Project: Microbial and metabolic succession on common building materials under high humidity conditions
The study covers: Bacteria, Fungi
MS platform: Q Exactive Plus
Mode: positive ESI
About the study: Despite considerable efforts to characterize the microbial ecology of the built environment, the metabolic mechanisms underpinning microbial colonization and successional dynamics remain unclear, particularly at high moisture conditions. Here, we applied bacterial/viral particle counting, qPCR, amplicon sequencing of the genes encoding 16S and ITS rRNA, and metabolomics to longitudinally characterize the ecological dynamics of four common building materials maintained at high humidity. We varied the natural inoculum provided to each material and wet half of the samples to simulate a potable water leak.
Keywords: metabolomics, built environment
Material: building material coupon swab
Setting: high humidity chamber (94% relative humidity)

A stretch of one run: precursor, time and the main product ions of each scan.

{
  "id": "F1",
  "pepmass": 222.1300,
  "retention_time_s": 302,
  "peaks": [[177.054,185],[149.023,999],[87.044,11]]
}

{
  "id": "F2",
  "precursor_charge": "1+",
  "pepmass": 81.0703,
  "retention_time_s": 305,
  "peaks": [[81.070,999],[79.055,743],[53.039,64]]
}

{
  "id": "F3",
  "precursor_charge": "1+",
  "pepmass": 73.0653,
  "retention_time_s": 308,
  "peaks": [[73.065,999],[64.216,64],[59.501,49],[58.042,67],[56.966,131],[56.050,138],[55.055,552],[53.231,46],[50.332,48]]
}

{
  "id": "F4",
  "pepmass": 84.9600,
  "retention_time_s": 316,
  "peaks": [[84.960,386],[78.982,48],[67.055,104],[67.017,109],[56.965,999]]
}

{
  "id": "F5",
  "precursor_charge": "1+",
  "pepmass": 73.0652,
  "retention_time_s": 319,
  "peaks": [[73.065,999],[59.871,38],[57.034,57],[56.050,100],[55.055,610],[50.887,37]]
}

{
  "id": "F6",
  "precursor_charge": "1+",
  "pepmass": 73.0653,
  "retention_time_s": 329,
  "peaks": [[73.065,999],[56.966,106],[56.922,83],[56.050,105],[55.055,752]]
}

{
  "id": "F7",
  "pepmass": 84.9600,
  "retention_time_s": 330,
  "peaks": [[84.960,473],[76.081,66],[67.055,148],[67.017,180],[56.965,999]]
}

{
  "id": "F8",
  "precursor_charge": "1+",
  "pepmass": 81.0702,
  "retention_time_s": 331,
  "peaks": [[81.070,999],[79.055,728],[72.916,54],[69.083,48],[53.039,47]]
}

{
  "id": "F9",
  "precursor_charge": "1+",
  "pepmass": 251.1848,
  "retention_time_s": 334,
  "peaks": [[232.928,162],[214.918,149],[186.923,48],[162.101,36],[150.026,72],[149.023,999],[120.057,164],[101.060,38],[98.984,66],[59.050,183]]
}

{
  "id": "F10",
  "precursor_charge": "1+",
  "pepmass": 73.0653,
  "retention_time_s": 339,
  "peaks": [[73.065,999],[60.262,87],[56.546,72],[56.050,120],[55.055,589],[53.565,77]]
}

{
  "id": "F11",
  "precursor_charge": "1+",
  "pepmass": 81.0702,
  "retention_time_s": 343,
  "peaks": [[81.070,999],[79.055,738],[72.917,61],[53.039,102]]
}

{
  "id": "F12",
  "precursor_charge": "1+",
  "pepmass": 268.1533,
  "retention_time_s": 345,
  "peaks": [[251.121,165],[242.143,158],[238.086,185],[195.102,313],[177.091,196],[177.055,175],[149.023,873],[98.984,999],[95.086,191],[72.916,128]]
}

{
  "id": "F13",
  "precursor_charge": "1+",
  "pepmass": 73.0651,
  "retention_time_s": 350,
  "peaks": [[73.065,999],[69.204,49],[56.965,62],[56.050,134],[55.055,676],[53.421,53]]
}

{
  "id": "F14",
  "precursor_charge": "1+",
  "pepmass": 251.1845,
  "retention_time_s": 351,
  "peaks": [[232.927,58],[214.918,101],[191.178,39],[186.922,32],[150.026,47],[149.023,999],[120.057,183],[101.060,41],[98.984,60],[59.050,233]]
}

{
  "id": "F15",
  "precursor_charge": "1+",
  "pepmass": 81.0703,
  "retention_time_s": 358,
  "peaks": [[81.070,999],[79.055,721],[71.030,54]]
}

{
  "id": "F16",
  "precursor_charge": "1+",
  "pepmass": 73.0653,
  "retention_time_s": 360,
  "peaks": [[73.065,999],[71.347,89],[57.164,94],[56.050,186],[55.055,645],[54.471,84]]
}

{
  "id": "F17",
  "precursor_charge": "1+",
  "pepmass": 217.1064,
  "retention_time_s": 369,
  "peaks": [[217.105,778],[176.984,98],[173.080,763],[155.070,890],[129.070,179],[111.117,574],[111.044,445],[89.060,208],[83.049,177],[69.070,999]]
}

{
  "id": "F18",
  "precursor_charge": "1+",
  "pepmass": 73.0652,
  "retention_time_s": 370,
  "peaks": [[73.065,999],[68.269,58],[56.965,117],[56.050,101],[55.055,502]]
}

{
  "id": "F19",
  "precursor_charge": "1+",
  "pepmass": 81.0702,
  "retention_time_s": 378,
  "peaks": [[81.070,999],[79.055,620],[53.039,52]]
}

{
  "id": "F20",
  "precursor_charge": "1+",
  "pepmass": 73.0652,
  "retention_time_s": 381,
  "peaks": [[73.065,999],[65.940,58],[57.070,105],[56.966,89],[56.050,71],[55.055,470],[53.423,60]]
}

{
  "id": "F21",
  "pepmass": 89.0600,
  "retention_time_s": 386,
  "peaks": [[72.081,129],[72.045,693],[61.029,999],[56.965,101]]
}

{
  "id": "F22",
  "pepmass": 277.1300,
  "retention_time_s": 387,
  "peaks": [[185.044,17],[158.052,61],[157.049,999],[139.003,35],[133.049,110],[129.018,187],[115.039,173],[114.091,33],[111.008,34],[105.019,48]]
}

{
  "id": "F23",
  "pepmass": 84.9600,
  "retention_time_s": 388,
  "peaks": [[84.960,398],[67.055,119],[67.017,67],[64.079,58],[56.965,999]]
}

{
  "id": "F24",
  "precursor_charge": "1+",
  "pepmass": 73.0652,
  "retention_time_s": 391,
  "peaks": [[73.065,999],[70.463,102],[63.564,80],[56.966,142],[56.050,106],[55.646,80],[55.055,448],[51.102,83]]
}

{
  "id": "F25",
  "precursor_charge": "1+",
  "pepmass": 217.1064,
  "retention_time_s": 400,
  "peaks": [[217.105,653],[176.984,116],[173.080,781],[155.070,761],[129.070,125],[111.117,665],[111.044,402],[101.060,170],[89.060,170],[69.070,999]]
}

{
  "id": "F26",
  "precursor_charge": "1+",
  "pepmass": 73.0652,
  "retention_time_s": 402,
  "peaks": [[73.065,999],[56.050,136],[55.055,538]]
}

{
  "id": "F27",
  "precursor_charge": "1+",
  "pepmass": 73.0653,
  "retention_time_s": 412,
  "peaks": [[73.065,999],[67.812,66],[58.826,62],[56.050,92],[55.055,497]]
}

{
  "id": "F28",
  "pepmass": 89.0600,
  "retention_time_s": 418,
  "peaks": [[72.081,165],[72.045,885],[61.029,999],[56.965,174]]
}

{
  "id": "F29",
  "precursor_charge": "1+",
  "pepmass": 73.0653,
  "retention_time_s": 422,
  "peaks": [[73.065,999],[60.263,114],[60.166,92],[58.506,97],[55.055,540],[54.764,88]]
}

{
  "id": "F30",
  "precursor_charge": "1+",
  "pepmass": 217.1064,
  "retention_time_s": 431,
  "peaks": [[217.105,768],[173.080,794],[155.070,836],[129.070,137],[111.117,643],[111.044,487],[101.060,137],[89.060,230],[83.050,158],[69.070,999]]
}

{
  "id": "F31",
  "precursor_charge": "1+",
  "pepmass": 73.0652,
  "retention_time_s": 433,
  "peaks": [[73.065,999],[64.169,88],[56.050,196],[55.055,630]]
}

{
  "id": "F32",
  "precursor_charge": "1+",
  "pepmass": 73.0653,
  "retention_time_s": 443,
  "peaks": [[73.065,999],[70.083,71],[56.050,141],[55.055,350],[53.396,65]]
}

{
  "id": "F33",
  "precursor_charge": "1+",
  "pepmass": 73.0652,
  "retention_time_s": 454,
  "peaks": [[73.065,999],[70.050,76],[68.943,81],[64.215,78],[56.285,71],[56.050,192],[55.055,238]]
}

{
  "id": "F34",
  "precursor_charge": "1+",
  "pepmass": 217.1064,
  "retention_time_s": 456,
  "peaks": [[217.105,879],[173.080,916],[155.070,868],[129.054,91],[111.117,588],[111.044,491],[101.060,132],[89.060,256],[83.049,169],[69.070,999]]
}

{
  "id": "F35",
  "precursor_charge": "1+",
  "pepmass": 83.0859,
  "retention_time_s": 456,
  "peaks": [[58.960,163],[56.050,335],[55.055,999]]
}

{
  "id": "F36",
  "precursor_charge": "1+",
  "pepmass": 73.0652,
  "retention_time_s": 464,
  "peaks": [[73.065,999],[59.642,82],[56.050,182],[55.055,218],[52.852,78],[52.450,74]]
}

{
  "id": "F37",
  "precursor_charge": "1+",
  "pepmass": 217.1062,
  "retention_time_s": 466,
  "peaks": [[217.105,962],[173.080,934],[155.070,999],[129.070,94],[111.117,538],[111.044,519],[101.060,104],[89.060,146],[83.050,150],[69.070,761]]
}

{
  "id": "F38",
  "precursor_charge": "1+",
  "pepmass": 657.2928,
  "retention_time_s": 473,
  "peaks": [[359.137,487],[357.123,122],[300.166,114],[300.064,999],[299.163,946],[282.054,207],[243.101,694],[143.027,164],[127.032,144],[60.081,130]]
}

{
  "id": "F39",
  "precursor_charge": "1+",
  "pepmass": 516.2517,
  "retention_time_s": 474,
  "peaks": [[472.263,99],[414.193,188],[413.189,999],[373.182,88],[339.116,153],[315.114,276],[314.107,569],[281.128,112],[259.053,137],[137.059,534]]
}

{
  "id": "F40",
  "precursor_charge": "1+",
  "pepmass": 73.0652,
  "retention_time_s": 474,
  "peaks": [[73.065,999],[67.933,145],[60.263,141],[59.437,126],[58.559,127],[56.408,120],[56.050,142],[52.439,121]]
}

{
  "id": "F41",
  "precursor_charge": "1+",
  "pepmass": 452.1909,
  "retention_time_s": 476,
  "peaks": [[345.133,50],[317.133,143],[316.129,999],[273.075,246],[195.029,24],[167.070,322],[167.034,18],[151.075,22],[137.059,78],[125.060,47]]
}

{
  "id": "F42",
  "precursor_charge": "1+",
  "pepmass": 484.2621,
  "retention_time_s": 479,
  "peaks": [[484.262,213],[425.188,210],[300.167,133],[299.163,999],[244.104,68],[243.101,582],[186.105,631],[185.098,763],[184.090,571],[127.032,746]]
}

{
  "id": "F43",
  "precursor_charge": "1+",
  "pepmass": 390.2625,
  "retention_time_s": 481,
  "peaks": [[390.264,355],[345.225,35],[344.220,372],[279.911,27],[274.138,178],[273.135,999],[243.102,56],[217.073,199],[149.023,520],[114.091,102]]
}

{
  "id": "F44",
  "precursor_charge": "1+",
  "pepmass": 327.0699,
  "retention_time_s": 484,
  "peaks": [[241.084,21],[208.031,80],[207.028,999],[189.017,338],[163.074,20],[137.060,63],[137.023,123],[121.065,44],[98.984,470],[59.050,56]]
}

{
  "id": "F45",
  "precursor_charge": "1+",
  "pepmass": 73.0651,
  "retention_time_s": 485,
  "peaks": [[73.065,999],[69.588,133]]
}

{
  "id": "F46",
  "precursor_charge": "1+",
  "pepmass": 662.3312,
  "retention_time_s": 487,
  "peaks": [[342.188,44],[341.184,536],[324.181,76],[323.174,32],[220.120,66],[203.117,219],[202.110,32],[176.106,33],[122.067,32],[121.065,999]]
}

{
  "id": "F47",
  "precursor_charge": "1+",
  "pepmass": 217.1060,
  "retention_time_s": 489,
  "peaks": [[217.105,999],[173.081,780],[155.070,932],[150.007,122],[111.117,518],[111.044,541],[101.060,102],[89.060,122],[83.050,215],[69.070,643]]
}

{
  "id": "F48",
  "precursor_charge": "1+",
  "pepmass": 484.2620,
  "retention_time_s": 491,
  "peaks": [[484.264,197],[425.190,202],[300.167,141],[299.163,999],[244.105,103],[243.101,559],[186.106,532],[185.098,417],[184.090,453],[127.032,650]]
}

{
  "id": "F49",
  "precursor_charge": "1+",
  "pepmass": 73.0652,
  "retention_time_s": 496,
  "peaks": [[73.065,999],[56.050,91],[55.167,80],[54.859,72],[52.769,78],[51.488,93],[50.378,72]]
}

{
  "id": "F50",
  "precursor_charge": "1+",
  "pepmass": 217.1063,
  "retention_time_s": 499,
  "peaks": [[217.105,999],[173.081,780],[163.148,130],[155.070,938],[111.117,297],[111.044,468],[101.060,155],[83.086,129],[83.050,191],[69.070,500]]
}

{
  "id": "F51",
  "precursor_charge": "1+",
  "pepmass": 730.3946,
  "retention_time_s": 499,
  "peaks": [[342.188,47],[341.184,491],[324.181,73],[323.173,38],[296.067,26],[220.120,74],[203.117,253],[202.110,27],[176.106,27],[121.065,999]]
}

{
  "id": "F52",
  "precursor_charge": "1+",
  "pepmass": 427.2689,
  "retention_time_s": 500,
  "peaks": [[354.180,79],[340.162,177],[337.172,165],[336.169,480],[322.153,211],[269.109,104],[268.107,265],[264.174,335],[197.115,113],[196.112,999]]
}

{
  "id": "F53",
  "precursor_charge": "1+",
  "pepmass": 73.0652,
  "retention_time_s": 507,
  "peaks": [[73.065,999],[70.225,226],[53.435,226],[53.432,168]]
}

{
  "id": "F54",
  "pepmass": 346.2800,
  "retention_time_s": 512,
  "peaks": [[305.231,144],[304.229,869],[287.221,75],[286.219,513],[243.102,34],[230.211,62],[117.073,315],[93.037,291],[76.026,32],[75.027,999]]
}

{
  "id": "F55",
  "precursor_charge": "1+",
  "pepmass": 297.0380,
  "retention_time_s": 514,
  "peaks": [[297.039,999],[257.111,36],[256.107,591],[239.081,52],[238.098,42],[228.112,31],[185.107,37],[185.071,130],[183.091,52],[157.076,59]]
}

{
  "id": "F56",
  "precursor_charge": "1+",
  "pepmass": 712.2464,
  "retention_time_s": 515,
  "peaks": [[324.170,60],[297.038,190],[269.110,20],[268.107,261],[257.111,74],[256.107,999],[255.099,54],[240.112,13],[185.071,20],[69.070,54]]
}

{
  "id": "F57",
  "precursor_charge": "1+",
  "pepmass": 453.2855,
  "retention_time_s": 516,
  "peaks": [[352.161,18],[341.168,15],[340.164,173],[337.172,169],[336.169,999],[323.157,17],[322.154,145],[321.146,23],[283.143,67],[268.107,189]]
}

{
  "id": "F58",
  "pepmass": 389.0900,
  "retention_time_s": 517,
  "peaks": [[334.155,17],[322.153,305],[321.145,60],[320.137,47],[319.130,12],[315.049,27],[298.042,132],[297.038,999],[251.117,22],[69.070,16]]
}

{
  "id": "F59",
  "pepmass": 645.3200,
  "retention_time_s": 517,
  "peaks": [[324.169,33],[322.153,91],[268.107,84],[267.095,35],[266.091,360],[256.107,282],[255.095,101],[254.092,999],[253.084,40],[226.097,49]]
}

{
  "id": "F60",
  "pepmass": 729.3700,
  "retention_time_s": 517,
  "peaks": [[352.164,35],[340.164,178],[337.173,99],[336.169,999],[322.154,253],[283.143,40],[268.107,137],[266.092,138],[255.095,38],[254.092,387]]
}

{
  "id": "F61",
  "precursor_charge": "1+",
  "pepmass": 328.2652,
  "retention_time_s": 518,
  "peaks": [[311.054,263],[304.229,198],[286.219,96],[259.118,22],[258.112,25],[121.065,51],[117.073,202],[98.984,395],[93.037,318],[75.027,999]]
}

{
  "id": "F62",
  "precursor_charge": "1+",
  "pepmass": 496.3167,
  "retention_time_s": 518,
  "peaks": [[407.252,113],[406.248,999],[350.248,272],[336.170,245],[332.237,220],[282.184,483],[270.124,199],[264.174,920],[214.123,275],[196.113,257]]
}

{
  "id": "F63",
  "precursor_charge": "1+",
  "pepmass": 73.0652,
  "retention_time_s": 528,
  "peaks": [[73.065,999],[63.185,72],[56.050,140],[55.055,169],[51.616,68]]
}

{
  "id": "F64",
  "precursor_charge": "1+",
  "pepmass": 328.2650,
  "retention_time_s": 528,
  "peaks": [[311.053,144],[305.233,11],[304.229,151],[286.218,116],[242.228,10],[117.073,192],[98.984,182],[93.037,310],[76.026,13],[75.027,999]]
}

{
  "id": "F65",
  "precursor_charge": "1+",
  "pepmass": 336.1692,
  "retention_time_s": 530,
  "peaks": [[336.169,999],[321.146,191],[284.147,130],[283.143,956],[268.107,93],[255.148,496],[238.142,313],[237.138,155],[210.127,154],[209.120,129]]
}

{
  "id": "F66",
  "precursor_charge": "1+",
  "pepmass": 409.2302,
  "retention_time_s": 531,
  "peaks": [[352.164,98],[341.167,86],[340.163,229],[337.172,249],[336.169,674],[323.158,133],[322.153,414],[280.107,76],[269.110,271],[268.107,999]]
}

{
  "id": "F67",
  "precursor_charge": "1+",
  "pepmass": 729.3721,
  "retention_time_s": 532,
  "peaks": [[352.164,177],[340.164,383],[339.156,116],[337.172,60],[336.169,637],[335.156,56],[334.153,133],[322.153,586],[269.109,73],[268.107,999]]
}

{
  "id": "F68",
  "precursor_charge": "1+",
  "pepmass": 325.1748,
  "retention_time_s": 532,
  "peaks": [[269.111,73],[268.107,311],[267.095,52],[257.112,253],[256.108,999],[255.097,297],[228.102,65],[227.100,59],[185.071,99],[69.070,202]]
}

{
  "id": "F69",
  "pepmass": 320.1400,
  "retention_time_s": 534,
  "peaks": [[320.138,321],[263.126,264],[252.076,116],[246.120,222],[245.116,999],[235.132,270],[227.106,162],[224.126,109],[223.122,996],[175.038,182]]
}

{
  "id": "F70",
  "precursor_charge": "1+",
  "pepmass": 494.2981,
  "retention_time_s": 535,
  "peaks": [[422.243,364],[404.232,958],[354.180,181],[336.169,702],[295.191,235],[294.185,241],[280.169,277],[264.174,352],[196.112,194],[184.073,999]]
}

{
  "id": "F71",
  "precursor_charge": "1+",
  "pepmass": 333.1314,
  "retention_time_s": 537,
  "peaks": [[319.131,160],[306.158,30],[304.108,92],[266.091,39],[265.084,47],[237.138,999],[222.114,79],[209.120,40],[196.112,29],[194.095,29]]
}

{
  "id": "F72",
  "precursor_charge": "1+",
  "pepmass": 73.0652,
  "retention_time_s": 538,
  "peaks": [[73.065,999],[61.921,164],[56.050,204],[54.528,160],[50.874,156]]
}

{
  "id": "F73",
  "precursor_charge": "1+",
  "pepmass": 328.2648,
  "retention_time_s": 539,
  "peaks": [[311.055,60],[304.229,170],[286.218,109],[271.126,54],[199.131,73],[117.073,202],[98.984,319],[93.037,345],[76.026,36],[75.027,999]]
}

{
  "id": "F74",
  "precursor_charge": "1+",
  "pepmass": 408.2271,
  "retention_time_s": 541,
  "peaks": [[394.248,186],[352.164,116],[340.164,221],[339.155,113],[337.172,82],[336.169,501],[335.158,87],[322.154,471],[269.109,113],[268.107,999]]
}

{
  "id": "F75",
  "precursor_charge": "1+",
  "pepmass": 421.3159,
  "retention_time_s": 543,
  "peaks": [[377.261,200],[376.257,999],[354.143,250],[348.169,30],[286.081,24],[282.123,28],[188.107,26],[171.138,24],[165.029,27],[69.070,26]]
}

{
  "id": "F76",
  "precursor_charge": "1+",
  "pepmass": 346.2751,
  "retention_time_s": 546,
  "peaks": [[324.169,33],[305.232,94],[304.229,646],[287.221,61],[286.219,441],[242.229,42],[230.211,55],[117.073,224],[93.037,314],[75.027,999]]
}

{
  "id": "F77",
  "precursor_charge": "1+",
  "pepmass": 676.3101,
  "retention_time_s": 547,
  "peaks": [[355.163,204],[353.184,161],[337.152,95],[335.173,65],[321.159,58],[215.117,121],[199.086,137],[160.075,67],[147.080,87],[121.065,999]]
}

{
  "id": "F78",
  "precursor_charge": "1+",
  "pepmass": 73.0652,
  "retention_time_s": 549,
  "peaks": [[73.065,999],[56.785,103],[56.050,162],[55.055,140]]
}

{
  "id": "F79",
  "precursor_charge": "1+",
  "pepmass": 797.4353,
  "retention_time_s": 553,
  "peaks": [[338.148,602],[336.169,392],[334.153,321],[324.169,859],[323.161,202],[320.138,799],[268.107,741],[266.092,999],[256.107,941],[69.070,134]]
}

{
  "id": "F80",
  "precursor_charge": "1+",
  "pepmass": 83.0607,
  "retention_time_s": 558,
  "peaks": [[83.061,999],[58.041,380],[56.050,769],[55.055,905]]
}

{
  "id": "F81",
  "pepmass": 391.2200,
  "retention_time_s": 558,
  "peaks": [[336.169,410],[324.169,569],[323.161,380],[322.153,108],[268.107,758],[266.092,207],[256.107,999],[255.099,161],[254.092,178],[69.070,245]]
}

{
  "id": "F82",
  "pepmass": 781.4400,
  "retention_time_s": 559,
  "peaks": [[336.169,205],[334.153,580],[324.169,527],[323.160,188],[322.154,999],[321.145,202],[268.107,200],[266.092,871],[256.107,204],[254.092,643]]
}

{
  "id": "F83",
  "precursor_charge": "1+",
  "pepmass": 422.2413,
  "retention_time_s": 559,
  "peaks": [[422.244,386],[376.259,258],[354.145,469],[350.186,263],[295.192,884],[294.185,295],[284.164,999],[280.169,481],[188.107,348],[69.070,489]]
}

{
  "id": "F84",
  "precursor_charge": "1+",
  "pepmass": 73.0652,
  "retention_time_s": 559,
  "peaks": [[73.066,999],[71.169,106],[60.261,87],[56.050,180],[53.420,70]]
}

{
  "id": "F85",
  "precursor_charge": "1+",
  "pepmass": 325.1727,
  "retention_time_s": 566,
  "peaks": [[325.173,39],[269.111,275],[268.107,999],[257.111,210],[256.107,815],[255.099,221],[185.070,65],[130.067,32],[69.072,226],[69.068,60]]
}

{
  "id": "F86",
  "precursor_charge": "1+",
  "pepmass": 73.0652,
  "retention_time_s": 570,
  "peaks": [[73.065,999],[56.050,166],[55.365,98],[52.205,115],[51.643,90]]
}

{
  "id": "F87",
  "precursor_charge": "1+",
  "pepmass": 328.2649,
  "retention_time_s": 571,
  "peaks": [[328.265,148],[324.169,152],[322.153,154],[304.229,174],[299.163,80],[286.218,141],[117.073,185],[98.984,91],[93.037,305],[75.027,999]]
}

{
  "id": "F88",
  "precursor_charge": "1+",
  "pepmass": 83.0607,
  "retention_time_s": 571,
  "peaks": [[83.061,999],[65.033,369],[63.977,359],[56.050,788],[55.055,796]]
}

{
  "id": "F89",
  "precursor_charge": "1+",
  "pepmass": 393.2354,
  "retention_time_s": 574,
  "peaks": [[337.172,110],[336.169,330],[324.168,273],[323.161,243],[269.111,274],[268.107,999],[257.110,144],[256.107,582],[255.099,125],[69.070,208]]
}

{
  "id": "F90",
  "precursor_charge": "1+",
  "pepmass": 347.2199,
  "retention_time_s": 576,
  "peaks": [[304.229,282],[292.190,220],[286.219,253],[245.117,999],[227.106,244],[189.054,211],[175.038,287],[93.037,170],[83.086,131],[75.027,646]]
}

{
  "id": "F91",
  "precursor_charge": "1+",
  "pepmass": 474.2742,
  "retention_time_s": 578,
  "peaks": [[405.205,132],[402.216,325],[350.148,434],[346.153,354],[338.148,280],[335.157,199],[334.153,999],[332.138,152],[320.137,280],[266.091,180]]
}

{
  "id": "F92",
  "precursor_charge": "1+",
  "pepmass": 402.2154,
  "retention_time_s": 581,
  "peaks": [[402.216,476],[346.154,202],[334.151,465],[333.145,999],[319.128,163],[318.122,655],[305.201,240],[305.153,63],[237.138,159],[236.131,60]]
}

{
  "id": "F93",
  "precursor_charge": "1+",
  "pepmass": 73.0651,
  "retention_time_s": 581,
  "peaks": [[73.065,999],[69.826,125],[64.153,133],[56.050,153],[55.055,156]]
}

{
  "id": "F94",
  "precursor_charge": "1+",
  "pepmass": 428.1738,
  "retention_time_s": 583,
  "peaks": [[325.329,125],[324.324,999],[323.159,93],[313.272,97],[262.046,69],[222.266,64],[155.010,116],[134.899,65],[134.009,68],[95.085,55]]
}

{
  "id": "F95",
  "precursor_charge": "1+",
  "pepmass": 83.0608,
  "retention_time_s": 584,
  "peaks": [[83.061,938],[72.918,558],[60.014,514],[59.961,572],[56.050,999],[55.055,744]]
}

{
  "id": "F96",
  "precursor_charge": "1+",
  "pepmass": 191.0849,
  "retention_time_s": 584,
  "peaks": [[191.085,999],[151.028,18],[150.026,308],[149.023,283],[121.028,13],[119.049,128],[73.065,10],[72.893,8],[59.050,96],[57.070,9]]
}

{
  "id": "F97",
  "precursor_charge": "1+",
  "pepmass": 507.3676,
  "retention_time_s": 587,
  "peaks": [[406.248,999],[353.039,103],[339.187,100],[338.185,704],[334.253,165],[270.124,189],[266.191,322],[198.127,394],[158.008,97],[126.898,96]]
}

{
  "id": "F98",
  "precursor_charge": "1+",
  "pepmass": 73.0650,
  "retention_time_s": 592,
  "peaks": [[73.065,999],[60.346,153],[59.433,144],[56.050,185],[51.214,153]]
}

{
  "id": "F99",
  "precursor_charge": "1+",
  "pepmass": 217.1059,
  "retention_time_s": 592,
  "peaks": [[217.104,999],[199.075,69],[173.081,885],[161.061,69],[155.070,926],[119.086,337],[111.117,222],[111.044,421],[83.049,110],[69.070,429]]
}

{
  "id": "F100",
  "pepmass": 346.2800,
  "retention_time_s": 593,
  "peaks": [[304.229,793],[286.219,489],[245.116,771],[243.101,256],[227.106,138],[201.054,194],[189.054,124],[117.073,304],[93.037,310],[75.027,999]]
}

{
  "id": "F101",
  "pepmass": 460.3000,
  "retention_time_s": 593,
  "peaks": [[404.232,172],[392.231,250],[391.224,228],[337.172,159],[336.169,999],[324.169,415],[323.161,186],[268.107,336],[264.174,234],[256.107,174]]
}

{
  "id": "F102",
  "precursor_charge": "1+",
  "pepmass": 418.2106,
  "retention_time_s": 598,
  "peaks": [[418.212,320],[346.154,519],[333.145,264],[332.137,494],[322.199,204],[321.195,999],[318.122,106],[295.144,198],[278.093,213],[235.123,195]]
}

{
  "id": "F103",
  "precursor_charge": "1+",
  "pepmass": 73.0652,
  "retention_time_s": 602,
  "peaks": [[73.065,999],[71.324,237],[70.292,219],[62.728,215],[62.676,183],[61.574,198],[52.756,162]]
}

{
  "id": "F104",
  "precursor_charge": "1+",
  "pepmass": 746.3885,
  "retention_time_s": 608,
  "peaks": [[357.179,217],[341.184,48],[323.174,77],[294.148,43],[203.117,44],[176.107,64],[162.091,44],[160.075,107],[147.080,70],[121.065,999]]
}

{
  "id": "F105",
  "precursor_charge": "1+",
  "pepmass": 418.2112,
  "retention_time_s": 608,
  "peaks": [[418.211,295],[403.189,184],[346.154,443],[333.144,299],[332.138,439],[322.200,171],[321.195,999],[295.144,180],[278.093,184],[235.124,102]]
}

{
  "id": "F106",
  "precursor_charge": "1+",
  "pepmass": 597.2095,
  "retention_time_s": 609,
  "peaks": [[496.147,270],[495.143,999],[478.707,80],[473.929,72],[453.095,96],[349.202,75],[327.086,297],[309.073,89],[255.099,111],[209.840,75]]
}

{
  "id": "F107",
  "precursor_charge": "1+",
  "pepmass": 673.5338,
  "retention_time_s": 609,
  "peaks": [[651.768,17],[536.340,18],[455.765,18],[360.239,18],[328.267,119],[304.229,245],[286.219,152],[117.073,389],[93.037,217],[75.027,999]]
}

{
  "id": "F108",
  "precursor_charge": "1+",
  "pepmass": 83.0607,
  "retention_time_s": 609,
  "peaks": [[83.061,973],[56.938,339],[56.050,818],[55.055,999]]
}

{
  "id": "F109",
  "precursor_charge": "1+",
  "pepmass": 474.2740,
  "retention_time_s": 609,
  "peaks": [[418.211,461],[402.216,533],[350.148,503],[346.153,430],[338.148,202],[334.153,999],[333.144,237],[332.137,240],[321.196,250],[320.138,194]]
}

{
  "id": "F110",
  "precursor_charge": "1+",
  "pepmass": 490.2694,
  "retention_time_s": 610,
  "peaks": [[402.215,131],[366.218,309],[353.231,195],[352.225,682],[334.154,267],[314.173,204],[298.154,229],[296.164,999],[266.190,200],[69.070,307]]
}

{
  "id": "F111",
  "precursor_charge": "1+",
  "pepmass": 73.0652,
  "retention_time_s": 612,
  "peaks": [[73.065,999],[56.513,165]]
}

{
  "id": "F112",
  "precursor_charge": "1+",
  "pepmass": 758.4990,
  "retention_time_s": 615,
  "peaks": [[643.690,62],[390.723,49],[369.263,65],[368.258,999],[367.187,185],[321.144,324],[307.874,42],[243.806,47],[201.873,50],[80.912,39]]
}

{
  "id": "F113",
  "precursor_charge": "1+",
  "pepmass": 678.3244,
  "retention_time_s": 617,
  "peaks": [[625.138,23],[358.185,19],[357.180,251],[323.176,111],[252.825,19],[176.107,36],[160.075,36],[147.080,30],[122.068,31],[121.065,999]]
}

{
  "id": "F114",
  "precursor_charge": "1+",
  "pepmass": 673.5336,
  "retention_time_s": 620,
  "peaks": [[352.326,27],[328.265,45],[306.872,22],[304.229,252],[299.164,25],[286.219,161],[243.101,110],[117.073,381],[93.037,273],[75.027,999]]
}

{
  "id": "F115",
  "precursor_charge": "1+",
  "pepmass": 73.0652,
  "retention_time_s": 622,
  "peaks": [[73.065,999],[70.231,191],[66.838,211],[60.564,161],[58.443,185],[56.050,220],[55.733,202],[55.609,157],[51.772,184],[50.638,187]]
}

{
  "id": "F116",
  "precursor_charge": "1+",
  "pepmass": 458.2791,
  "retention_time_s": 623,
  "peaks": [[402.216,119],[346.153,326],[335.156,173],[334.153,999],[333.145,188],[322.153,258],[321.145,167],[266.092,538],[254.091,150],[69.070,135]]
}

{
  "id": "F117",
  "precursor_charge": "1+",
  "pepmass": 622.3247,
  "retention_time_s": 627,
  "peaks": [[470.207,269],[335.163,196],[297.112,304],[280.107,235],[270.157,115],[269.154,999],[269.118,254],[254.092,529],[236.105,370],[213.090,648]]
}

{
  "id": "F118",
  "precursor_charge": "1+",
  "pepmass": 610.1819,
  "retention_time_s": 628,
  "peaks": [[418.996,227],[355.068,828],[299.061,429],[285.009,935],[268.977,353],[239.094,395],[221.083,427],[149.045,301],[91.058,351],[73.047,999]]
}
